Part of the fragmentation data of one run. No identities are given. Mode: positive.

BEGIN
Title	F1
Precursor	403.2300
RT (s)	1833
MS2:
283.2524; 100
284.2509; 26
329.1187; 27
343.1211; 4
361.0529; 4
384.2672; 4
385.2375; 11
END

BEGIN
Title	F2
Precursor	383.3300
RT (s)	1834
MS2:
123.0756; 6
137.1286; 5
157.1530; 10
183.1849; 7
191.2263; 6
195.1520; 5
209.1076; 6
211.1966; 6
213.1141; 7
239.2519; 7
247.3054; 12
251.1441; 7
253.0959; 19
271.1760; 9
281.1900; 5
283.2030; 6
295.1730; 16
301.2922; 9
309.2254; 6
323.2202; 21
324.2376; 5
325.2241; 16
327.1154; 26
337.2934; 6
341.1860; 7
347.3628; 7
365.3079; 100
366.2758; 6
END

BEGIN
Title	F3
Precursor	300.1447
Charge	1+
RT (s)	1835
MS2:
123.1120; 6
194.2431; 4
199.0912; 41
200.1545; 23
211.1371; 5
215.1770; 4
225.2380; 8
226.2812; 9
240.1116; 14
241.2618; 5
241.9884; 6
244.2451; 7
254.1247; 8
255.2199; 8
258.1466; 14
259.0258; 10
264.2735; 6
265.1953; 13
272.1101; 5
282.1969; 100
283.1541; 98
END

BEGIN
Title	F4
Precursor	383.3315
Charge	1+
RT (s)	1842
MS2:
123.1167; 8
137.1065; 9
157.1671; 8
163.1342; 10
193.1591; 5
197.1904; 5
209.1691; 6
225.1488; 6
239.1606; 9
247.2704; 12
251.1452; 6
253.1138; 17
257.3004; 6
267.1236; 7
281.2567; 5
295.2706; 17
301.1839; 13
309.2245; 7
323.1973; 22
324.2072; 5
325.1720; 8
327.1088; 24
337.2922; 7
339.1688; 6
341.1523; 6
347.3065; 8
365.2722; 100
366.3022; 8
END

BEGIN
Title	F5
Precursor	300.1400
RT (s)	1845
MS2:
124.9080; 3
187.1775; 4
199.0606; 55
200.1976; 40
207.2177; 3
210.2568; 3
212.1656; 4
216.1862; 4
222.1305; 4
223.1770; 3
226.0596; 11
239.2595; 4
240.1002; 36
241.1288; 9
242.2948; 7
243.2064; 10
254.2198; 13
256.2256; 6
258.0741; 11
258.9284; 7
264.0394; 8
265.0903; 7
270.8606; 3
272.0815; 10
273.2550; 3
282.2099; 88
283.1538; 100
END

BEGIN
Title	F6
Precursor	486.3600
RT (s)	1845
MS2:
90.8758; 36
96.9665; 34
98.9681; 41
129.0503; 37
184.8484; 46
230.1653; 42
231.2838; 42
241.0641; 51
245.3114; 40
283.2636; 100
368.9040; 39
459.0019; 44
END

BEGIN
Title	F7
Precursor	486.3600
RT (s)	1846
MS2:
255.2979; 4
301.1617; 5
315.1957; 4
343.2040; 4
351.1648; 3
356.3079; 6
367.3633; 4
371.3040; 4
398.4747; 10
399.2704; 100
401.0089; 17
408.9231; 5
410.1528; 6
425.0564; 3
426.2227; 25
427.2766; 6
428.2205; 19
440.3350; 3
441.4257; 7
443.2950; 3
445.2837; 4
450.4707; 8
451.2585; 9
459.3499; 3
467.7575; 11
468.4303; 50
469.3503; 54
477.2717; 6
END

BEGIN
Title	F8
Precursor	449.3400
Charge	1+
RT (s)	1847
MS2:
141.1771; 6
142.1296; 6
239.1882; 5
277.0635; 4
289.1747; 5
290.1635; 7
291.2173; 10
308.2877; 4
309.2986; 5
319.2915; 4
335.1895; 20
346.9732; 5
349.1598; 3
361.3213; 7
367.1141; 5
369.3026; 5
387.3303; 4
389.1660; 30
391.1995; 16
403.3756; 4
405.3737; 7
407.2670; 5
408.1035; 4
413.3192; 6
430.6647; 11
431.3538; 52
432.3652; 15
449.3347; 100
END

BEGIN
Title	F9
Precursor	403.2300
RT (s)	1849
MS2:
283.2708; 100
284.2413; 24
329.1073; 27
343.1761; 4
361.1991; 3
384.2328; 5
385.2704; 14
END

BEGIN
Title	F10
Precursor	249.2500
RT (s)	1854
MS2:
118.1240; 26
132.0893; 100
231.1357; 11
END

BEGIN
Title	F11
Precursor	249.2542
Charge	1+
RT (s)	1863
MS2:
118.1164; 27
132.1177; 100
231.1498; 10
END

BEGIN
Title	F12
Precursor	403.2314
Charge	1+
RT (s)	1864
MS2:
283.2641; 100
284.2675; 23
384.2290; 6
END

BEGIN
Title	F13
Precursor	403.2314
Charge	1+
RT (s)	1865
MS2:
283.2840; 100
284.2582; 23
329.1568; 28
343.1202; 4
384.2777; 6
385.2851; 12
END

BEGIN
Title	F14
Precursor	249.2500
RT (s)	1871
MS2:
118.1163; 28
132.1128; 100
231.1353; 13
END

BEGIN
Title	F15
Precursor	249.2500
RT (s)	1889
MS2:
118.1351; 29
132.1219; 100
231.1406; 10
END

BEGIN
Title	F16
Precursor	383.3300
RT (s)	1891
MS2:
123.1284; 8
137.1103; 8
157.0598; 8
163.1417; 8
183.2183; 9
195.1541; 6
209.1516; 8
211.1067; 7
223.1418; 6
237.1517; 6
239.1970; 9
247.2043; 11
251.2119; 7
253.2453; 17
271.2846; 6
281.2402; 6
295.2062; 19
301.3172; 11
309.2275; 7
323.1302; 29
324.2840; 6
325.1845; 13
327.1570; 26
337.2730; 8
339.2771; 6
347.3277; 9
365.2748; 100
366.2156; 9
END

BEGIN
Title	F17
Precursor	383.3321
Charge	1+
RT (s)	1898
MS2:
123.1201; 8
137.1190; 6
157.1564; 11
163.0949; 11
175.1899; 5
197.1417; 5
209.1074; 6
225.1153; 5
239.2157; 9
247.2998; 12
251.1999; 5
253.1013; 22
267.1390; 5
271.2209; 6
281.1439; 6
295.1907; 15
301.2107; 8
309.0705; 6
323.0802; 24
324.1973; 6
325.1086; 12
327.0750; 22
337.2651; 10
341.2509; 7
347.2214; 7
355.2654; 7
365.2263; 100
366.2509; 7
END

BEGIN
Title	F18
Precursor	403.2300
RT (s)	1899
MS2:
283.2642; 100
284.2677; 23
384.2295; 6
END

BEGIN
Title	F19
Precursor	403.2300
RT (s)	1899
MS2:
283.2935; 100
284.2944; 25
329.1216; 29
343.0970; 5
361.2368; 4
384.3383; 5
385.2932; 11
END

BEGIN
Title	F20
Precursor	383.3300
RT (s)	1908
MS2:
123.1009; 7
137.1094; 10
157.1098; 10
163.1265; 8
175.1600; 6
181.2029; 7
183.1734; 6
211.1738; 9
225.2542; 6
237.2366; 7
239.2261; 8
253.1878; 16
267.1875; 6
269.1806; 7
271.2822; 6
281.2179; 6
295.1944; 19
301.2502; 8
309.2022; 7
311.2079; 7
323.1833; 31
325.2636; 12
327.1225; 24
337.1789; 9
347.2097; 9
355.2434; 6
365.2734; 100
366.2238; 10
END

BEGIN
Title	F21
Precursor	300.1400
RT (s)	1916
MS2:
99.0958; 4
123.1601; 8
126.0581; 4
154.1509; 5
160.1124; 5
195.1862; 5
199.0601; 55
200.0992; 57
211.2200; 5
215.0602; 4
225.1713; 5
237.2913; 8
240.1909; 35
241.2940; 6
242.0611; 8
243.1908; 6
254.1625; 18
255.0841; 5
256.2460; 7
258.1425; 16
259.0828; 7
264.0231; 19
265.1356; 7
272.1338; 5
276.8844; 4
281.2103; 7
282.2088; 93
283.1908; 100
END

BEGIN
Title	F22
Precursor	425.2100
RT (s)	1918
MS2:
123.1052; 3
181.1227; 2
209.1337; 2
233.2000; 2
237.0938; 2
251.2412; 3
267.1454; 3
281.1409; 2
295.2589; 4
307.1404; 2
309.2532; 2
311.1357; 2
323.2337; 2
325.2071; 2
337.2445; 4
351.2192; 2
353.1691; 2
365.1621; 37
366.2146; 2
367.1350; 6
379.3586; 2
381.1607; 2
383.1660; 2
389.3062; 3
406.3579; 4
407.2848; 18
408.3469; 7
425.2069; 100
END

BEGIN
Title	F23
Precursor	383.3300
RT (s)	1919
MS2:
123.1304; 3
137.0645; 2
157.1245; 4
163.1607; 3
213.1638; 2
229.1518; 2
238.9944; 3
247.2458; 4
251.1939; 2
253.1212; 6
267.0990; 2
271.2759; 2
281.1560; 2
283.1729; 2
295.1852; 6
301.2372; 3
309.2612; 2
323.1296; 9
325.1840; 4
327.0950; 9
337.2866; 4
339.2635; 2
341.2658; 2
347.2807; 2
355.3362; 2
365.2455; 32
366.2795; 3
383.3265; 100
END

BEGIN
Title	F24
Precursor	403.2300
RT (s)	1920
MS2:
283.2827; 100
284.2506; 24
329.1134; 27
343.2628; 3
361.3306; 5
384.3528; 4
385.3072; 12
END

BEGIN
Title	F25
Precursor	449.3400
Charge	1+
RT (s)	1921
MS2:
99.0874; 6
141.1319; 16
239.1615; 7
289.2072; 7
290.2468; 18
291.1373; 14
293.2180; 5
305.2565; 6
309.1902; 8
319.1095; 7
335.0757; 33
343.3699; 6
349.2932; 7
361.1989; 13
367.1108; 9
369.2723; 10
387.3472; 11
389.1767; 42
391.0983; 23
403.2657; 11
404.2612; 6
405.1994; 16
406.3317; 6
407.3522; 7
413.2305; 15
414.1946; 7
431.3047; 100
432.2251; 30
END

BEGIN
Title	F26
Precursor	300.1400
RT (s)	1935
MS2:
142.9415; 8
151.1623; 4
155.1488; 6
168.2018; 7
199.0565; 56
200.0797; 36
211.1354; 7
215.0773; 4
225.1360; 8
237.1235; 5
239.2922; 3
240.2137; 22
241.2520; 5
242.0969; 8
244.2501; 3
254.2741; 10
255.3053; 3
256.1368; 7
257.2757; 4
258.1366; 12
259.0575; 10
264.1672; 4
264.9774; 5
268.2593; 5
272.2633; 10
273.2837; 4
282.1382; 100
283.1498; 99
END

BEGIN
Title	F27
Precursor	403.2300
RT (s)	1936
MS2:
283.2627; 100
284.2631; 29
329.1012; 33
343.2144; 5
361.2177; 3
384.2914; 6
385.2811; 13
END

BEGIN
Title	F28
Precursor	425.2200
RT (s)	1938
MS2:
123.1067; 7
195.2242; 5
209.0810; 6
237.1269; 7
239.2199; 5
253.2471; 5
267.0649; 7
281.2119; 7
293.2054; 5
295.1376; 13
307.0791; 5
309.1450; 5
313.2086; 5
323.2337; 7
337.2142; 12
343.3058; 5
351.2399; 8
365.2191; 100
366.4431; 7
367.1345; 16
369.2678; 6
379.3202; 7
381.2837; 8
383.2095; 6
389.2577; 8
406.4247; 14
407.2952; 68
408.3133; 22
END

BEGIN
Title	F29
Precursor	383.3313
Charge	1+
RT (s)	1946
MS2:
123.1198; 2
137.0474; 2
163.1372; 2
179.2122; 2
183.1618; 2
209.1712; 2
211.1494; 2
223.1098; 2
225.1776; 2
237.0704; 2
239.1873; 3
247.2586; 5
253.1041; 7
257.2291; 2
267.1984; 2
271.2814; 2
281.1616; 2
295.1437; 5
301.1642; 2
309.1856; 3
323.1146; 12
325.1926; 4
327.0437; 8
337.2223; 3
347.1431; 3
365.2380; 35
366.1456; 4
383.3365; 100
END

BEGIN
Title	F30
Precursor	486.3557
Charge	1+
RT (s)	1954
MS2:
106.0498; 51
111.0580; 41
117.9990; 38
121.0739; 46
171.0783; 42
172.0582; 48
176.8982; 43
195.1409; 42
197.0544; 40
263.9059; 49
265.1425; 100
283.2638; 80
311.2963; 71
313.1335; 46
336.8560; 45
345.1601; 61
351.1804; 47
394.4462; 45
425.1900; 45
END

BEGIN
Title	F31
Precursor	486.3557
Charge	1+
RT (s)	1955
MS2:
283.2786; 5
325.2137; 3
339.0661; 3
355.2807; 5
356.2614; 5
360.2092; 4
368.3517; 4
398.1961; 12
399.2647; 100
401.0638; 12
402.0874; 5
409.2871; 5
412.2594; 3
426.0073; 17
427.3626; 6
428.2300; 9
440.3606; 7
441.3466; 8
442.3203; 6
450.2501; 7
451.3465; 14
459.3260; 3
467.3840; 5
468.4135; 59
469.3197; 54
477.4391; 3
END

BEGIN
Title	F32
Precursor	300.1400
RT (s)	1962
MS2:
123.1376; 6
137.1172; 4
172.1982; 5
199.1096; 71
200.0884; 50
211.1415; 5
212.2011; 5
214.1521; 5
225.2680; 9
226.2597; 6
228.1991; 8
236.1278; 6
238.1866; 6
240.0623; 31
241.1108; 11
242.1365; 8
243.2512; 10
244.2073; 5
254.2749; 12
256.0405; 9
258.0987; 16
258.9476; 11
264.0927; 11
265.1575; 7
272.1935; 7
281.3519; 15
282.1568; 93
283.1280; 100
END

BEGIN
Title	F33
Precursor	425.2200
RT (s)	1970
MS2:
123.1150; 6
181.0958; 5
195.1451; 4
209.0833; 5
237.2157; 4
239.2506; 5
251.1567; 5
253.1783; 5
267.2168; 5
281.1828; 6
293.1602; 5
295.1533; 14
309.1118; 5
311.2479; 4
325.2728; 5
335.1595; 5
337.2071; 9
343.2629; 6
351.1395; 7
365.1798; 100
366.2881; 5
367.2024; 12
379.2445; 7
381.2538; 6
383.3654; 8
389.2617; 7
407.3207; 36
408.3317; 17
END

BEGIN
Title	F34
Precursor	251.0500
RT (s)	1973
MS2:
59.0732; 5
109.0715; 3
117.1030; 19
118.1368; 3
119.1516; 4
121.1587; 5
123.0789; 19
125.0520; 6
135.1518; 5
149.1721; 4
151.1855; 5
153.1832; 3
167.1827; 4
175.1616; 46
177.2101; 4
191.1891; 20
193.1439; 19
195.1525; 10
205.2171; 15
207.1416; 6
209.1904; 19
215.1269; 25
223.1068; 6
232.1848; 7
233.2031; 100
234.0797; 5
END

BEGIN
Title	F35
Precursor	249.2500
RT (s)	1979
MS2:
118.1232; 29
132.0934; 100
231.1547; 10
END

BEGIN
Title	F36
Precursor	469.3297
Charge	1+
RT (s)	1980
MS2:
157.1520; 1
213.0750; 1
267.0369; 1
283.1599; 1
297.1570; 1
325.2501; 1
329.1570; 4
339.2142; 2
367.2618; 1
381.1131; 1
387.1391; 1
409.2786; 3
411.1353; 1
423.1688; 1
425.1619; 1
427.2798; 1
433.3432; 1
450.3198; 2
451.2972; 10
452.3502; 5
469.3348; 100
END

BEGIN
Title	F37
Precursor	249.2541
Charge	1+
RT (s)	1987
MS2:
118.0889; 27
132.1082; 100
231.1024; 11
END

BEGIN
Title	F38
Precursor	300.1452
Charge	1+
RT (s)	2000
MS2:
123.1229; 3
137.1045; 4
169.0910; 9
179.1772; 4
186.2104; 4
199.0663; 53
200.1327; 43
212.1477; 5
215.1166; 6
225.1582; 5
226.1277; 9
238.8725; 6
240.0608; 25
241.2260; 3
242.0116; 11
243.2801; 7
254.2736; 16
255.2826; 5
256.3090; 14
257.1635; 4
258.1632; 17
259.0004; 6
264.1874; 10
265.1266; 6
272.2238; 8
282.1601; 94
283.1652; 100
END

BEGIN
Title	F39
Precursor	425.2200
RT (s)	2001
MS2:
123.1118; 5
137.0744; 4
223.1604; 3
237.2104; 5
239.1115; 4
251.1957; 5
267.1893; 4
281.1792; 7
295.1450; 12
309.2740; 5
311.1590; 5
323.2500; 5
325.1764; 4
337.2643; 9
343.1449; 5
351.2984; 5
363.2031; 3
365.1739; 100
366.2572; 4
367.1604; 11
369.2885; 4
379.2542; 5
381.2422; 5
383.3210; 6
389.2715; 7
406.3314; 12
407.2762; 45
408.3004; 16
END

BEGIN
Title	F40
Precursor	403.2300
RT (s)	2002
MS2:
283.2704; 100
284.2444; 26
329.1184; 27
343.1242; 4
361.2777; 4
384.3570; 4
385.2613; 12
386.1848; 3
END

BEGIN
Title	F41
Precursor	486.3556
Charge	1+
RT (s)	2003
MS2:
96.8939; 54
112.8528; 69
132.1620; 54
152.8074; 53
224.2095; 61
264.0490; 55
265.1430; 65
283.2641; 80
329.1736; 100
344.0134; 74
400.2457; 65
438.0992; 53
END

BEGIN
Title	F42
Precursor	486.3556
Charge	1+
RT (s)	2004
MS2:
165.0886; 5
283.2826; 9
328.1247; 5
351.1369; 4
356.1752; 6
397.8274; 7
399.2650; 100
399.9716; 6
401.1667; 17
405.1465; 4
412.2877; 4
413.2757; 4
423.2494; 6
426.2794; 26
427.4501; 10
428.1917; 13
440.3559; 5
441.2663; 7
442.2151; 7
443.2714; 4
444.3517; 6
450.2609; 4
451.3086; 11
458.3899; 6
468.3905; 53
469.3130; 53
477.3286; 4
478.0214; 4
END

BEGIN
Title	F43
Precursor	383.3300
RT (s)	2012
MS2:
109.0997; 6
123.0245; 7
137.1019; 9
157.1668; 12
163.1353; 11
165.1398; 5
181.1051; 6
223.2309; 6
225.1472; 5
239.1501; 9
247.2181; 13
251.1136; 6
253.1127; 21
267.0952; 6
271.2944; 8
281.2231; 7
295.1910; 19
301.1364; 12
309.2143; 7
323.2138; 28
325.2199; 14
327.1011; 25
337.2337; 8
341.1941; 9
347.1929; 7
355.3069; 7
365.2605; 100
366.1027; 10
END

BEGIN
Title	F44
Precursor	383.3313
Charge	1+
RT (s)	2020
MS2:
123.0299; 2
137.0503; 2
157.0720; 4
183.1392; 1
195.1697; 2
197.1868; 2
239.2746; 2
251.1808; 3
253.1447; 6
257.1628; 2
269.1754; 1
271.2362; 2
295.1754; 4
301.2719; 3
309.2720; 3
311.3345; 2
323.1642; 8
324.3081; 2
325.2831; 3
327.0679; 8
337.2619; 2
339.1367; 2
341.1964; 2
347.2748; 3
355.3619; 2
365.2874; 31
366.4327; 2
383.3315; 100
END

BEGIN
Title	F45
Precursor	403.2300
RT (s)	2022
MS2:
283.2977; 100
284.2910; 24
329.1931; 27
343.2289; 4
361.2076; 4
384.4363; 5
385.3093; 16
386.2383; 3
END

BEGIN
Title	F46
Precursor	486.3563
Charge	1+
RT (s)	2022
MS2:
95.0845; 41
132.1177; 35
179.1047; 36
187.1348; 46
209.0738; 38
246.2511; 48
281.1364; 58
283.2642; 100
399.3549; 39
449.8918; 42
463.3317; 51
469.1619; 43
END

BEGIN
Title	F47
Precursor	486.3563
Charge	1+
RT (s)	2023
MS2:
255.2415; 4
297.2341; 3
311.2702; 3
315.2100; 3
329.2261; 4
337.2489; 4
348.0857; 3
355.3901; 3
388.2490; 3
398.3109; 9
399.2514; 100
400.0780; 6
401.1902; 13
403.9519; 3
426.0957; 21
427.1086; 5
428.2531; 15
444.2060; 3
450.4669; 9
451.3684; 7
468.3034; 43
469.3164; 52
477.9374; 3
486.3606; 99
END

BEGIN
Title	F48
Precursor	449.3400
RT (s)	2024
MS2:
133.1130; 7
141.1852; 12
239.2425; 12
277.1502; 6
278.8633; 6
289.1372; 7
290.1830; 18
291.2819; 19
308.3064; 7
309.2612; 8
319.2842; 9
335.1820; 37
349.2525; 8
361.2954; 13
364.1215; 6
367.2366; 7
369.3473; 13
389.2197; 42
390.1324; 6
391.2659; 31
403.4316; 7
404.3497; 9
405.3363; 21
407.3124; 8
413.3343; 20
431.3712; 100
432.2914; 34
440.5251; 7
END

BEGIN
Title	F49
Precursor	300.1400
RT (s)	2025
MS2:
128.1699; 3
152.0354; 3
154.1512; 5
168.1534; 4
169.1459; 4
199.0464; 46
200.1106; 37
212.2211; 10
225.2182; 3
226.1670; 4
236.2160; 4
240.2231; 22
241.0473; 7
242.1762; 5
244.1332; 6
254.1098; 21
255.3134; 3
256.1784; 6
258.1794; 15
259.0491; 6
264.2618; 4
265.2505; 11
269.8614; 4
272.2733; 5
282.1715; 76
283.1805; 100
283.8756; 3
END

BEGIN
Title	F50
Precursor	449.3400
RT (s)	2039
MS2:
85.0620; 6
133.0764; 7
141.1096; 14
239.2089; 12
263.0686; 5
290.1820; 9
291.1335; 15
319.2355; 8
335.1305; 31
347.1717; 6
349.2222; 6
361.0631; 9
364.1881; 7
367.1147; 6
369.2979; 8
387.2032; 8
389.1558; 35
390.2751; 6
391.1440; 19
403.3600; 9
405.0979; 10
407.1705; 8
408.1903; 6
413.1463; 11
414.3397; 5
421.4564; 5
431.2734; 100
432.2250; 19
END

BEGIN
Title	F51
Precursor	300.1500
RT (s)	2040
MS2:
99.1371; 2
123.1067; 3
143.1166; 3
167.0988; 3
168.1530; 4
172.1949; 3
199.1031; 29
200.0895; 23
211.2037; 3
212.0841; 2
214.1562; 2
215.0662; 3
223.0810; 2
226.2662; 2
239.2836; 2
240.1320; 20
241.0047; 3
242.0883; 5
243.2468; 3
244.1852; 3
254.2254; 9
257.1946; 4
264.2126; 6
265.2136; 6
268.3329; 3
282.1546; 68
283.1480; 61
300.1516; 100
END

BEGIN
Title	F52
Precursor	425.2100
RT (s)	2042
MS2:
123.0038; 6
181.1157; 3
209.1624; 4
223.1158; 4
237.1377; 5
239.1527; 5
251.1521; 6
253.0987; 6
265.2662; 3
267.0732; 5
281.2342; 6
295.1123; 10
311.0812; 5
325.2003; 4
337.2198; 10
343.1410; 5
351.0789; 5
363.1942; 4
365.1719; 100
367.1747; 13
369.2128; 4
379.2505; 5
381.2012; 4
383.2950; 6
389.3310; 6
406.3195; 8
407.3026; 48
408.3854; 14
END

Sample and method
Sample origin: Homo sapiens
Mass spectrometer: LTQ Velos ETD
Method: LC-MS/MS lipidomics, positive mode
Material: blood plasma
Data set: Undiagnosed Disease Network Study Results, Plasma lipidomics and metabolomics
